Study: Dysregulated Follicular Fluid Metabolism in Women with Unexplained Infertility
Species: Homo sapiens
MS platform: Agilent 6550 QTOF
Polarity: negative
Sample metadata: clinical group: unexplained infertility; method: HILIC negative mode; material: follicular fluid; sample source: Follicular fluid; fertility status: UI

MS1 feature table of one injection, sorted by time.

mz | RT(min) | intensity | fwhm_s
354.9945 | 12.60 | 1.3e3 | 56
161.0056 | 12.60 | 1.1e3 | 19
353.0012 | 12.60 | 1.1e3 | 17
324.9961 | 12.65 | 1.8e3 | 18
230.9873 | 12.65 | 1.6e3 | 12
433.0125 | 12.65 | 1.3e3 | 20
264.9917 | 12.67 | 2.8e3 | 70
266.9901 | 12.67 | 1.9e3 | 21
222.9985 | 12.67 | 1.7e3 | 17
347.0040 | 12.67 | 1.3e3 | 54
188.9863 | 12.68 | 9.3e3 | 76
214.9950 | 12.68 | 2.2e3 | 71
290.9996 | 12.68 | 2.1e3 | 33
334.9944 | 12.68 | 1.6e3 | 46
250.9937 | 12.68 | 1.5e3 | 8
213.0002 | 12.68 | 1.5e3 | 25
321.0001 | 12.68 | 1.2e3 | 10
128.9968 | 12.70 | 3.2e3 | 59
228.9942 | 12.70 | 2.0e3 | 12
336.9938 | 12.70 | 1.8e3 | 46
206.9888 | 12.70 | 1.6e3 | 25
294.9984 | 12.70 | 1.6e3 | 13
385.0020 | 12.70 | 1.1e3 | 51
153.8679 | 12.72 | 3.4e3 | 172
140.9949 | 12.72 | 2.0e3 | 100
244.9883 | 12.72 | 1.6e3 | 41
296.9992 | 12.72 | 1.6e3 | 74
229.0017 | 12.72 | 1.5e3 | 20
366.9956 | 12.72 | 1.4e3 | 11
315.0006 | 12.73 | 1.7e3 | 32
333.0043 | 12.73 | 1.6e3 | 40
345.0055 | 12.73 | 1.4e3 | 30
261.0872 | 12.73 | 1.3e3 | 40
467.3735 | 12.73 | 1.3e3 | 68
360.9991 | 12.73 | 1.1e3 | 13
273.0791 | 12.77 | 7.6e3 | 47
208.9854 | 12.77 | 1.7e3 | 58
329.0028 | 12.77 | 1.3e3 | 14
278.9971 | 12.77 | 1.3e3 | 11
433.0198 | 12.77 | 1.3e3 | 13
